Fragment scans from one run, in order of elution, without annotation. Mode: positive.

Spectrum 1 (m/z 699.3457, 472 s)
337.106 999
117.090 126
385.236 103
511.243 80
313.306 76
311.311 59
338.109 59
655.241 59
697.465 59
233.176 57
259.949 57
166.134 53
337.170 53
696.594 50
165.914 46
283.260 46
381.296 46
659.609 46
675.131 46
87.042 44
266.170 44
367.205 42

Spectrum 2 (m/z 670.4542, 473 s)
670.457 999
117.090 123
667.973 109
667.481 69
87.044 64
365.133 55
273.198 54
175.133 50
337.110 47
255.104 45
373.908 43
668.610 42
292.223 40
99.075 39
399.273 39
668.467 39
164.931 34
186.124 34
313.153 34
251.182 33
652.424 33
369.167 32

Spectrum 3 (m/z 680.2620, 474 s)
365.138 999
337.105 366
366.144 191
338.111 94
337.075 43

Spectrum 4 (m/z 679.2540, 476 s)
365.137 999
337.106 601
366.140 246
338.109 109
367.138 65
677.403 41

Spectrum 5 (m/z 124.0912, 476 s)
115.969 999
116.970 633

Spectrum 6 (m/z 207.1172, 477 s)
165.114 999
166.097 973
148.087 893
125.070 317
83.059 178
124.076 169
84.043 131
150.066 119
149.087 106
123.040 102

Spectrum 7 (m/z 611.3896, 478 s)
611.388 999
87.044 355
609.414 211
337.103 160
211.025 128
358.188 122
186.128 109
203.127 109
299.161 109
588.395 109
229.144 106
188.133 99
214.140 99
316.203 96
515.321 96
200.119 93
575.507 90
166.135 86
81.031 83
138.998 83
359.189 80
365.127 80

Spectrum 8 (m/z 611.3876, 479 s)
611.389 999
608.915 237
609.405 184
87.046 162
229.143 85
258.161 74
200.120 57
337.105 53
81.031 49
203.129 45
271.201 38
589.385 38
387.225 35
569.998 35
457.705 34
427.312 33
440.054 33
517.314 33
237.935 31
247.138 29
374.249 29
133.086 28

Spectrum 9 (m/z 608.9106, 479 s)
87.043 999
608.911 889
283.263 359
81.031 337
203.129 281
214.122 243
145.079 221
258.161 210
282.276 210
409.821 182
255.241 166
533.311 160
606.393 160
200.129 144
481.818 144
606.650 144
88.049 138
200.112 138
306.280 138
283.157 132
305.293 132
573.383 132

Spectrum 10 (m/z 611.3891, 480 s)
611.389 999
87.043 202
609.409 130
229.147 88
608.911 86
203.131 56
588.386 55
81.031 51
145.088 38
258.161 34
515.331 32
200.120 30
559.361 29
108.089 26
319.972 24
191.067 24
88.052 22
359.210 22
608.380 22
117.959 21
115.072 20
226.115 20

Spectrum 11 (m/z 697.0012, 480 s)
696.998 999
175.134 422
215.145 422
117.091 360
337.095 329
548.795 213
694.523 204
338.115 195
429.284 178
244.167 169
186.125 160
671.081 160
693.636 160
340.230 155
382.104 155
85.101 151
389.775 151
311.306 138
349.256 138
479.333 138
87.045 133
350.137 129

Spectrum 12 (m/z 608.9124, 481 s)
608.910 999
87.043 942
313.201 277
200.122 265
287.685 265
470.045 198
233.141 192
233.173 181
588.367 181
606.417 181
523.413 175
580.484 175
139.073 164
184.892 158
206.140 158
262.118 158
338.809 158
594.266 158
229.145 152
606.950 152
230.146 147
344.800 147

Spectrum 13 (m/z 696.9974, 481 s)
696.997 999
117.092 583
175.136 527
337.108 328
233.181 311
689.480 246
273.190 242
186.129 213
688.493 167
244.169 157
568.126 124
81.065 118
688.975 115
151.146 108
215.146 108
269.070 108
487.319 108
234.183 105
369.245 105
447.303 105
224.149 102
632.104 98

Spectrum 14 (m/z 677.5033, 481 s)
365.138 999
337.107 502
366.140 250
175.137 81
338.109 66
117.092 62
204.157 49
367.143 40

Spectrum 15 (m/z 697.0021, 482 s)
696.998 999
117.089 483
302.215 433
694.522 286
337.106 277
244.169 249
215.150 237
186.127 230
695.024 169
81.029 166
273.177 151
688.493 148
175.135 141
365.135 141
178.149 138
197.144 126
564.376 117
387.248 114
90.047 111
654.604 108
680.468 108
259.170 105

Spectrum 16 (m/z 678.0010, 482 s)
365.137 999
337.107 640
366.142 199
117.093 179
175.134 174
338.111 120
204.154 95
291.219 65
233.180 56

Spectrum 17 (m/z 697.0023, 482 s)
697.011 999
117.091 867
175.136 728
337.107 627
186.127 546
215.147 438
302.210 407
688.987 376
311.711 232
244.177 213
157.105 186
273.183 186
291.224 182
313.280 182
101.093 166
688.482 163
187.132 159
679.476 155
690.002 155
695.083 155
695.027 147
389.260 132

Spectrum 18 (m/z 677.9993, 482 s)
365.137 999
337.106 688
366.142 289
117.091 242
233.176 105
175.134 99
338.102 96
101.096 67

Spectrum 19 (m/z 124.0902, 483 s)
124.087 999
116.972 59
115.964 27

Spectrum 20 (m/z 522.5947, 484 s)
522.599 999
520.591 28
183.129 22
247.823 19
337.101 19
270.310 18
80.943 17
469.693 17
250.888 16
459.132 15
127.149 14
224.954 14
277.302 12
335.008 12
279.256 12
298.959 12
393.110 12
519.398 12
520.355 12
178.972 11
358.156 11
99.078 11

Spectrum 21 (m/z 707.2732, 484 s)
365.138 999
366.145 328
115.077 137
117.092 137
291.221 102
337.104 102
705.457 90
108.087 77
239.842 71
338.122 69
215.151 65
704.801 55
153.132 52
275.277 50
699.149 50
147.111 47
657.493 47
612.590 46
678.453 44
692.668 44
251.189 43
444.256 43

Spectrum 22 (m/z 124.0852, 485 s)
124.088 999
115.963 46
116.955 29

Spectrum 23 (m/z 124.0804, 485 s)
115.962 999
101.950 399

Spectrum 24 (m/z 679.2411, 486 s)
365.137 999
337.106 519
366.142 231
338.103 87
677.407 74
175.129 68
117.092 63
233.174 61
108.085 48

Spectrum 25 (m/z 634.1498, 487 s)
634.156 999
87.046 401
373.106 360
299.085 344
195.132 328
225.060 319
631.479 319
241.172 311
227.041 295
283.038 295
301.061 295
223.068 278
174.130 246
375.099 246
224.060 229
297.082 229
102.101 221
118.092 221
631.395 221
632.420 213
203.134 205
207.035 205

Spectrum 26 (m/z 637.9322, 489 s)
87.044 999
637.927 718
229.145 317
635.462 268
203.128 212
200.124 182
81.028 157
337.109 155
636.381 155
617.919 135
175.139 127
117.091 113
413.275 110
329.253 108
635.959 108
316.209 99
336.214 99
544.056 99
365.133 97
137.135 91
287.191 91
298.210 91

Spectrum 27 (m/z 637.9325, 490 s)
87.044 999
637.932 712
283.269 198
258.161 162
145.085 118
617.919 115
635.451 97
337.099 87
338.105 80
533.327 80
636.403 80
193.112 73
229.149 70
620.145 70
247.142 63
200.112 61
305.201 61
319.204 57
255.231 52
372.251 52
558.925 52

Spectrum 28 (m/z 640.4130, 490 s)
640.409 999
87.044 459
637.932 187
229.142 142
638.436 139
200.122 116
287.184 66
81.031 62
203.127 52
365.133 47
337.097 46
637.396 41
617.908 35
638.613 31
617.407 29
631.440 28
487.313 27
181.046 26
234.835 25
387.244 24
511.408 24
539.369 24

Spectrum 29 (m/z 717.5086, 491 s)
117.092 999
233.183 254
186.121 238
99.080 223
175.134 220
337.110 220
215.145 208
255.156 174
244.167 159
81.031 156
175.109 131
409.797 131
496.829 125
603.395 125
313.212 113
443.275 107
267.175 104
308.284 104
513.924 104
121.027 101
505.332 101
287.280 98

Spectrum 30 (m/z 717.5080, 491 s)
117.092 999
175.134 538
186.128 440
215.143 388
273.187 331
244.164 296
233.175 266
81.031 231
337.107 223
302.210 215
305.876 174
331.207 171
291.217 149
429.294 141
371.244 138
157.100 136
313.198 136
325.220 125
256.165 122
407.300 122
299.262 119
367.141 119

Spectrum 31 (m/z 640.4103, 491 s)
640.411 999
637.934 195
87.045 141
638.430 113
403.273 55
638.592 48
337.106 43
591.372 42
258.159 38
515.316 36
634.943 35
283.259 34
200.124 33
429.291 32
116.078 31
399.273 31
531.984 31
262.179 30
618.410 30
531.295 29
279.183 29
610.434 28

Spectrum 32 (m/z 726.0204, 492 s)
117.093 999
726.023 786
723.594 642
337.105 440
233.177 382
175.134 371
273.198 317
255.156 299
108.082 292
215.148 270
137.107 267
115.079 263
679.466 238
717.506 238
262.197 220
447.302 213
365.135 202
619.395 202
724.180 202
302.707 177
723.528 177
159.142 170

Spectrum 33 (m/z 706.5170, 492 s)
365.137 999
117.091 428
175.133 322
291.219 241
366.139 182
204.159 146
233.174 108
349.265 82
115.075 78
234.190 78
703.619 73
87.058 57
320.242 54
87.042 51
184.072 51
242.187 49
320.759 49
331.236 47
114.995 45
561.844 45
628.785 44
667.612 44

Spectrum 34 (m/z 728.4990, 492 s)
728.500 999
726.517 194
726.024 179
117.090 87
725.840 67
175.134 60
725.492 53
108.084 49
115.075 36
215.145 36
337.105 30
137.102 25
87.043 24
81.029 24
621.417 22
447.288 20
718.010 20
724.600 20
506.335 19
685.442 18
244.177 18
726.168 17

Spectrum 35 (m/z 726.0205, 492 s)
726.022 999
175.135 861
723.611 854
117.090 755
233.173 515
137.105 480
115.076 460
337.103 350
99.079 291
262.201 263
717.516 263
563.399 256
81.031 252
273.188 248
621.440 228
251.188 224
87.042 212
718.523 212
245.177 205
157.121 189
101.094 185
338.105 185

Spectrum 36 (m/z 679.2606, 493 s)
365.137 999
337.103 544
366.143 309
338.108 114
645.622 74
677.409 56
365.082 43
367.139 40

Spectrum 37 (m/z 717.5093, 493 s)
117.090 999
233.175 466
186.124 419
175.131 387
215.146 351
244.168 305
337.108 176
291.216 152
447.292 133
81.032 108
101.096 108
115.076 108
242.207 106
273.189 104
389.260 104
425.308 104
313.205 97
118.090 93
487.324 93
715.455 89
697.187 87
157.104 85

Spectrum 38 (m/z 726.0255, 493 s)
726.020 999
117.090 563
175.134 444
233.177 253
215.150 250
81.030 221
723.605 218
717.514 178
115.074 164
407.302 164
176.133 148
685.455 143
273.185 140
331.227 137
409.266 137
337.105 135
101.096 127
273.168 127
299.979 121
349.260 121
722.515 121
184.890 118

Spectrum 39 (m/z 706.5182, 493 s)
365.137 999
175.134 343
117.090 331
233.176 313
366.136 218
204.154 205
703.637 141
704.635 107
337.103 87
118.094 82
291.215 77
115.072 67
176.141 61
541.415 54
175.109 49
233.132 49
367.145 49
99.089 48
84.919 46
231.157 41
704.469 40

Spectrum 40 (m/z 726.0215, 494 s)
726.019 999
117.091 954
215.145 634
233.176 491
175.134 487
273.185 320
722.580 294
108.088 247
291.219 226
331.220 185
244.165 173
115.077 167
724.506 155
723.543 147
365.130 141
425.324 141
186.121 139
723.602 137
81.029 135
541.396 133
302.719 124
87.042 118

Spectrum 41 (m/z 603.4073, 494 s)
603.408 999
365.138 164
87.044 138
337.103 109
137.105 106
438.778 96
164.965 90
601.605 87
561.378 84
117.093 80
409.205 80
420.710 80
273.205 77
442.093 77
184.888 74
386.765 74
157.124 71
561.150 71
207.007 67
211.987 67
201.121 64
203.124 64

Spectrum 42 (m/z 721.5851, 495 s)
721.588 999
117.092 419
175.134 381
233.175 219
215.150 147
302.209 147
313.200 142
99.082 129
186.126 125
108.087 101
87.045 86
115.076 82
291.215 82
325.243 81
360.758 76
389.244 74
717.473 73
545.362 71
718.000 71
273.191 69
699.988 68
305.853 66

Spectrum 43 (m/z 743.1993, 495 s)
117.092 999
447.295 892
467.306 786
743.193 611
87.042 562
338.113 475
274.865 456
175.134 427
679.478 407
738.075 388
737.517 378
740.603 369
157.102 359
611.873 359
380.912 349
233.188 340
496.331 340
531.376 340
729.917 340
696.355 330
149.142 320
349.262 320

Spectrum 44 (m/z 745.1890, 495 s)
745.182 999
743.534 266
175.134 202
743.174 187
166.134 160
99.080 136
621.419 136
742.807 127
679.440 124
742.842 124
737.508 121
505.326 115
718.017 115
743.033 115
404.189 103
553.375 103
389.250 100
741.870 97
229.133 94
268.819 91
275.965 91
447.306 91

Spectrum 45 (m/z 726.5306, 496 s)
175.133 999
117.091 706
87.043 646
233.177 514
337.101 473
215.145 405
244.165 385
157.122 321
99.080 317
726.527 297
724.543 269
137.106 257
447.262 241
724.611 217
724.829 213
176.084 197
302.208 197
718.046 197
197.110 189
291.216 189
718.010 185
204.923 173

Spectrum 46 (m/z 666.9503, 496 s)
475.333 999
664.474 964
337.103 755
87.044 697
664.979 639
403.278 604
664.426 546
117.094 465
663.455 430
554.879 418
101.092 407
273.188 407
495.263 407
533.337 395
645.587 395
663.743 383
338.112 372
137.105 337
631.422 337
283.271 325
81.032 314
387.773 302

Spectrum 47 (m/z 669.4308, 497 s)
669.427 999
667.456 403
666.959 341
200.120 145
203.128 131
87.045 121
311.294 102
117.090 86
316.709 83
365.133 77
331.236 68
378.270 66
171.098 60
461.801 60
471.915 58
87.030 56
167.147 56
101.059 55
255.163 55
250.252 52
487.314 52
79.065 49

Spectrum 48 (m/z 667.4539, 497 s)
667.451 999
87.044 943
81.030 796
203.126 552
664.464 440
646.424 405
200.125 398
117.090 328
664.620 300
175.139 293
337.119 252
215.172 244
457.283 244
646.943 244
157.114 238
285.813 238
365.139 238
665.415 238
313.309 231
198.082 223
383.145 217
490.825 217

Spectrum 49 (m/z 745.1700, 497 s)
745.180 999
743.199 377
743.520 273
621.431 180
87.043 145
337.117 140
438.293 135
402.946 133
244.175 121
447.295 116
117.091 109
737.432 107
739.508 107
99.081 104
737.365 104
193.100 95
438.783 88
564.379 88
549.504 83
505.337 81
397.399 78
400.738 78

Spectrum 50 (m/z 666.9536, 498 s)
666.960 999
87.043 365
200.121 325
233.175 299
229.148 276
117.090 233
664.624 197
475.279 164
164.837 161
215.142 148
88.047 115
337.093 112
664.979 108
367.077 105
112.999 102
621.767 102
646.929 102
311.295 99
328.212 99
341.081 99
663.458 99
664.482 99

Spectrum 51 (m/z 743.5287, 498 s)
87.043 999
743.534 807
117.091 655
737.492 542
447.284 463
233.079 384
409.272 384
738.190 324
157.122 318
345.824 318
621.393 304
258.161 298
563.396 298
466.300 291
325.220 278
679.467 278
399.218 271
561.371 271
271.146 251
670.775 245
505.331 238
342.729 232

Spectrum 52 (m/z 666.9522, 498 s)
87.044 999
666.957 901
203.128 306
175.129 249
664.476 246
258.167 213
261.168 191
81.029 162
145.084 160
229.145 149
664.973 129
646.435 120
200.124 102
325.216 100
495.266 100
663.757 95
473.264 89
311.297 84
230.113 80
649.407 80
319.225 78
371.233 78

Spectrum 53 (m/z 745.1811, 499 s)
745.175 999
117.089 413
438.287 284
743.522 266
273.187 260
99.079 223
175.134 214
197.115 205
233.177 205
244.165 166
742.508 166
503.322 148
255.160 142
679.474 139
337.100 136
743.178 133
331.217 130
680.485 130
293.214 124
185.121 118
223.153 118
291.211 118

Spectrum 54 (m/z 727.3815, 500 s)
337.105 999
338.110 183
117.091 83
725.497 78
413.269 77
175.133 58
725.840 55
157.111 47
291.222 41

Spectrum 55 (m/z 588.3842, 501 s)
588.383 999
586.401 120
235.177 108
115.076 101
157.115 76
177.116 70
266.921 70
149.060 67
264.177 64
115.017 57
175.137 57
542.846 55
585.436 55
224.021 53
308.290 53
565.858 51
81.031 50
99.084 46
233.173 45
264.852 45
310.310 45
357.152 45

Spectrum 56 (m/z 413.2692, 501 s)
413.265 999
301.123 145
321.048 73
411.337 70
364.782 55
210.161 48
317.181 43
242.871 41
243.038 41
270.960 41
171.011 39
271.156 39
378.286 39
373.749 37
156.138 36
298.082 34
390.031 34
371.152 32
410.475 32
311.056 30

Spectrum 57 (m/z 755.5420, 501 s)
365.134 999
755.544 540
117.089 299
244.159 166
255.158 154
753.513 148
233.186 145
366.136 132
175.133 122
750.231 119
120.974 116
511.422 113
754.006 110
215.150 104
746.544 104
513.358 101
99.077 94
366.051 91
447.298 88
148.889 85
753.068 85
215.129 82

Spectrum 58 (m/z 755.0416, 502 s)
755.042 999
117.092 980
365.137 842
175.132 532
273.193 504
747.034 393
337.103 389
752.539 310
215.142 301
366.143 250
81.032 245
99.081 236
302.206 236
184.074 231
244.158 231
233.175 217
177.155 190
186.123 190
523.371 190
753.076 180
97.103 166
231.165 166

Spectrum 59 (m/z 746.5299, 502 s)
744.849 999
117.092 362
175.133 319
233.177 209
215.149 185
186.129 179
244.168 158
496.841 128
743.532 114
267.175 107
371.240 97
621.420 97
746.523 97
305.874 87
525.353 85
563.383 85
364.255 83
157.106 79
743.196 79
389.276 76
554.876 76
743.858 74

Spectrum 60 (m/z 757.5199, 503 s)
757.520 999
755.545 235
755.044 206
117.091 87
365.135 80
175.131 58
273.188 52
233.175 35
366.140 34
215.150 33
747.030 26
255.158 24
244.168 24
337.107 17
755.946 16
397.397 16
487.320 15
737.486 15
754.512 15
331.732 14
360.251 14
184.075 13

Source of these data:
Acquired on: maXis
Run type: blank
Dataset: Danone fermentation study
Repository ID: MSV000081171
